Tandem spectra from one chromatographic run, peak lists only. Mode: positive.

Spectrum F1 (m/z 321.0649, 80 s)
247.0755 5
246.9792 31
229.0184 100
228.9683 22
211.0073 12
209.0597 5
199.0075 13

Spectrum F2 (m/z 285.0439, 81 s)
285.0441 33
265.0859 64
255.0341 73
247.0759 20
239.0210 23
229.0184 100
221.0110 28
211.0553 34
211.0077 19
164.9847 21

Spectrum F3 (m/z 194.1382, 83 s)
177.0069 23
166.9846 32
165.9868 100
164.9845 52
150.9895 14
149.9921 22
149.0120 65
135.0440 14
131.0014 36
109.9586 31

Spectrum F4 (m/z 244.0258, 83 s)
221.0105 100
202.9998 15
164.9845 12

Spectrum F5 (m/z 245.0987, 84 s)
245.0992 100
222.0128 7
221.0105 35
214.9400 7
202.9999 6
196.9297 3
188.9242 5
164.9843 14
113.0344 8

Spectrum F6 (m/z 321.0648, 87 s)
246.9796 36
229.0183 100
228.9682 23
221.0113 13
211.0081 18
199.0086 20

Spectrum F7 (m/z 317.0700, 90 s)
317.0709 49
269.0492 8
243.0341 100
243.0122 4
237.0644 24
219.0534 20
187.0078 8

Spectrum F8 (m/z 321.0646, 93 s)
247.0750 11
246.9792 31
229.0646 11
229.0186 100
228.9695 19
221.0871 5
221.0111 11
211.0075 14
199.0086 16
173.0391 5

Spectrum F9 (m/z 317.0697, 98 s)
317.0709 70
269.0505 14
243.0343 100
237.0643 26
225.0237 12
219.0536 23
199.0078 9
187.0079 11
170.0812 8
168.9971 9

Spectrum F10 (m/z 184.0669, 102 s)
159.9692 11
147.0488 12
141.9586 14
131.9742 14
128.0410 22
127.0222 8
119.0359 100
113.9637 46
112.0280 6
72.9370 9

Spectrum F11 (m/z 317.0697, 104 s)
317.0708 45
269.0496 13
243.0340 100
242.0381 5
237.0642 10
225.0237 10
219.0537 13
199.0073 5
187.0080 11
168.9976 5

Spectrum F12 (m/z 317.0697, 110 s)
317.0708 42
269.0498 8
243.0341 100
242.0370 4
237.0643 10
225.0234 8
219.0539 11
187.0080 8

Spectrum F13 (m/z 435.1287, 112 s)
399.1544 7
273.0403 6
255.0303 90
237.0644 100
219.0537 98

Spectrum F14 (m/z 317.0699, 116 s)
317.0709 35
269.0494 6
243.0341 100
242.0376 6
237.0640 10
225.0237 6
219.0536 11
187.0079 11
170.0818 4

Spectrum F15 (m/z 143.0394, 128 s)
120.0236 100
102.0218 6
102.0130 5
97.0648 5
97.0076 15

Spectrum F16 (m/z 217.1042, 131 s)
217.1045 100
177.0071 7
149.0121 11
131.0017 4
118.0863 4
72.0808 94

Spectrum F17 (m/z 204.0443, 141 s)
181.0287 46
163.0179 100
151.0181 9
145.0075 34
133.0075 5
121.9579 5
81.0004 5

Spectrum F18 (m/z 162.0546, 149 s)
162.0548 100
151.0448 3
145.0076 7
143.1260 3
139.9817 6
139.9691 5
133.0646 3
133.0344 10
121.9578 22
105.0334 4

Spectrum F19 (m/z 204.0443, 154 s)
186.1487 4
181.0286 41
163.0179 100
151.0182 10
145.0648 13
145.0076 32
126.0439 5
121.9577 7

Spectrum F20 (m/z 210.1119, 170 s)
210.1122 100
173.0389 35
169.9901 13
161.0388 9
153.0338 25
146.9738 13
135.0232 75
133.0075 9
123.0231 24
96.0443 16

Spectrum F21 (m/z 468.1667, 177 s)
391.1391 6
373.1276 6
355.1173 8
337.1067 8
331.1174 12
313.1066 100
299.0911 26
295.0963 13
281.0807 11
148.0425 8

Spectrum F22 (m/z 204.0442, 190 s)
181.0285 43
163.0179 100
151.0181 8
145.0074 33
133.0074 5
121.9577 13

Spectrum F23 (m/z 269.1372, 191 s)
269.1353 100
251.1270 40
209.1165 36
205.1221 34
187.1116 41
137.0598 42
127.0752 84
109.0647 47
85.0647 32
81.0698 33

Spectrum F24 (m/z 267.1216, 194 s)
207.1019 33
169.0859 59
135.0440 100
125.0597 66
109.0648 37
107.0491 67
99.0439 44
97.0648 62
81.0699 67
79.0542 58

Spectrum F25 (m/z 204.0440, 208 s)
181.0285 45
163.0179 100
151.0182 8
145.0075 35
139.9821 7
133.0074 6
121.9578 15

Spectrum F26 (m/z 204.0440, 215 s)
181.0285 46
163.0179 100
151.0180 8
145.0075 39
139.9820 7
133.0076 5
121.9578 22

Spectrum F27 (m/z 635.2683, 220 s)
311.1019 15
289.1541 13
285.1226 44
271.0596 100
259.1072 7
148.0756 9
126.0912 9

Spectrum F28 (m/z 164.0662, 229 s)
149.0121 10
141.0507 6
123.9547 5
123.0400 12
121.9578 9
118.0348 34
115.0865 19
105.0334 11
100.0242 100
82.0137 19

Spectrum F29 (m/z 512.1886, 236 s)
459.1432 19
441.1327 18
423.1218 100
413.1376 11
395.1264 5

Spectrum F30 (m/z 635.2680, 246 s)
386.2071 12
313.1178 4
289.1177 7
263.1386 26
262.1311 6
261.1231 100
259.1075 10
243.1129 5
206.0810 34
189.1019 7

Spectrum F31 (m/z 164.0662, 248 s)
149.0121 10
141.0507 5
123.9548 5
123.0401 14
121.9578 9
118.0348 35
115.0865 20
105.0335 10
100.0242 100
82.0137 19

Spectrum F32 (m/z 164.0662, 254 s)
149.0121 10
141.0506 5
123.9548 4
123.0400 12
121.9577 8
118.0348 33
115.0865 16
105.0334 9
100.0242 100
82.0137 19

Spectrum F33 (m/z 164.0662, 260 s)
149.0120 11
141.0507 5
123.9547 5
123.0401 14
121.9577 9
118.0348 34
115.0865 20
105.0334 10
100.0242 100
82.0137 17

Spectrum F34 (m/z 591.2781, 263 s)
450.2012 4
386.2067 25
313.1180 4
285.1232 4
263.1384 21
261.1230 100
206.0809 21

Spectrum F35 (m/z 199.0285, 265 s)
176.0133 31
158.0028 84
148.0185 5
133.9739 6
125.0025 100
115.9640 17
106.9919 50
100.0753 5
97.0075 10
74.0964 16

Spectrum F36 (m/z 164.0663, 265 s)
149.0122 9
141.0509 6
123.9547 5
123.0402 14
121.9579 8
118.0349 36
115.0866 17
105.0334 10
100.0243 100
82.0137 18

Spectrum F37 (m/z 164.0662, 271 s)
149.0121 11
141.0506 6
123.9547 5
123.0402 13
121.9579 9
118.0349 37
115.0866 20
105.0334 9
100.0242 100
82.0138 17

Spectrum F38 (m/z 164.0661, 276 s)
149.0121 7
141.0509 5
123.9547 5
123.0402 13
121.9578 6
118.0349 36
115.0866 14
105.0334 9
100.0243 100
82.0137 19

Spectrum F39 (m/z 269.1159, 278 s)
269.1154 62
251.1063 61
227.1072 4
187.0163 5
175.0753 100
121.0647 9
107.0490 5

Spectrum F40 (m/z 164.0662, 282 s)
149.0120 7
141.0506 6
123.9548 5
123.0401 14
121.9578 6
118.0348 32
115.0865 15
105.0333 8
100.0242 100
82.0137 18

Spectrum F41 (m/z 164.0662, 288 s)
149.0120 8
141.0506 5
123.9549 4
123.0401 13
121.9577 7
118.0348 33
115.0865 18
105.0335 7
100.0242 100
82.0137 20

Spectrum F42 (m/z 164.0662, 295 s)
149.0120 7
141.0506 6
123.9547 5
123.0400 13
121.9577 7
118.0348 32
115.0865 13
105.0333 9
100.0242 100
82.0137 19

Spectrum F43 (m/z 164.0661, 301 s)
149.0121 8
141.0507 7
123.0401 15
121.9578 7
118.0348 35
115.0865 17
105.0334 9
100.0242 100
82.0137 18

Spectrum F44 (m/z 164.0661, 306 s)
149.0119 9
141.0508 7
123.9546 4
123.0401 15
121.9578 6
118.0348 38
115.0865 17
105.0335 10
100.0242 100
82.0137 19

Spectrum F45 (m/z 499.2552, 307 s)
499.2574 11
328.1414 4
310.1318 4
305.1271 100
287.1159 71
269.1053 9
81.0699 5

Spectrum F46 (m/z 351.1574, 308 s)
328.1428 6
310.1324 9
305.1268 100
304.1978 8
287.1161 76
286.1866 4
269.1053 12
258.1931 6
101.0597 21

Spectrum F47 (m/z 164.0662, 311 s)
149.0121 11
141.0506 6
123.9547 5
123.0402 13
121.9578 7
118.0348 37
115.0866 22
105.0334 9
100.0242 100
82.0137 18

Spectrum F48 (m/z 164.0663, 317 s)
149.0121 10
141.0507 7
123.9547 5
123.0401 16
121.9578 7
118.0348 34
115.0866 22
105.0334 7
100.0242 100
82.0137 19

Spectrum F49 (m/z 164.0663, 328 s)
149.0121 14
141.0508 8
123.0402 16
121.9578 6
118.0349 38
115.0865 28
105.0335 8
100.0243 100
82.0137 20

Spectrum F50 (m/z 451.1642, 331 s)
433.1526 19
395.1012 21
387.1928 16
377.0909 31
331.1299 100
290.2191 12
272.2087 21
175.0151 14
165.0311 22
83.0490 15

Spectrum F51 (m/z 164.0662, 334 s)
149.0122 7
141.0506 6
123.0401 16
121.9576 6
118.0348 34
115.0866 14
105.0335 7
100.0242 100
82.0137 19

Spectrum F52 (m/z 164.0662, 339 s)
149.0120 10
141.0509 6
123.0402 14
121.9578 5
118.0349 31
115.0866 22
105.0334 8
100.0243 100
82.0138 18

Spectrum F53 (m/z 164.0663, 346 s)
149.0120 9
141.0506 7
123.9547 4
123.0401 17
121.9577 5
118.0348 34
115.0865 18
105.0334 6
100.0242 100
82.0137 21

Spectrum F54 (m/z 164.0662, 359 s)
149.0120 7
141.0506 6
123.9549 4
123.0401 17
121.9579 6
118.0349 35
115.0866 15
105.0334 9
100.0242 100
82.0137 21

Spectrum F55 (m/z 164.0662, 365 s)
149.0120 5
141.0506 6
123.0401 16
121.9578 6
118.0348 32
115.0865 12
105.0335 7
100.0242 100
82.0137 18

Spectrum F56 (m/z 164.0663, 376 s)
149.0123 5
141.0508 6
123.0401 17
121.9577 5
118.0348 34
115.0865 13
105.0335 9
100.0242 100
82.0137 19

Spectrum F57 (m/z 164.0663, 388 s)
149.0122 6
141.0506 6
123.0402 17
121.9577 4
118.0348 32
115.0865 12
105.0334 7
100.0242 100
82.0137 20

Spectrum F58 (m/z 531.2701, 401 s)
467.2078 26
449.1974 22
448.2070 4
447.2031 36
431.2120 18
429.1927 100
413.1986 23
411.1826 17
391.1758 16
373.1679 28

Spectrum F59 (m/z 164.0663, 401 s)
149.0121 10
141.0506 9
123.0402 18
121.9576 4
118.0348 39
115.0865 18
105.0334 9
100.0242 100
82.0137 20

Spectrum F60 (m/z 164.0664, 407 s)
149.0120 6
141.0507 7
123.0402 18
121.9580 4
118.0348 35
115.0866 13
105.0335 8
100.0242 100
82.0137 21

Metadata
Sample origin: Ovis aries
MS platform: Q Exactive
Preparation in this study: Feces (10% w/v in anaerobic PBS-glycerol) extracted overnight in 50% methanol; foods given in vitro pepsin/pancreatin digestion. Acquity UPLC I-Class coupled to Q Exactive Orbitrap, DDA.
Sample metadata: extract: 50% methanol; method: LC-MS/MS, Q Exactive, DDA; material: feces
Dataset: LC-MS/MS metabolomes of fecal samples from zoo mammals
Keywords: Feces
Accession: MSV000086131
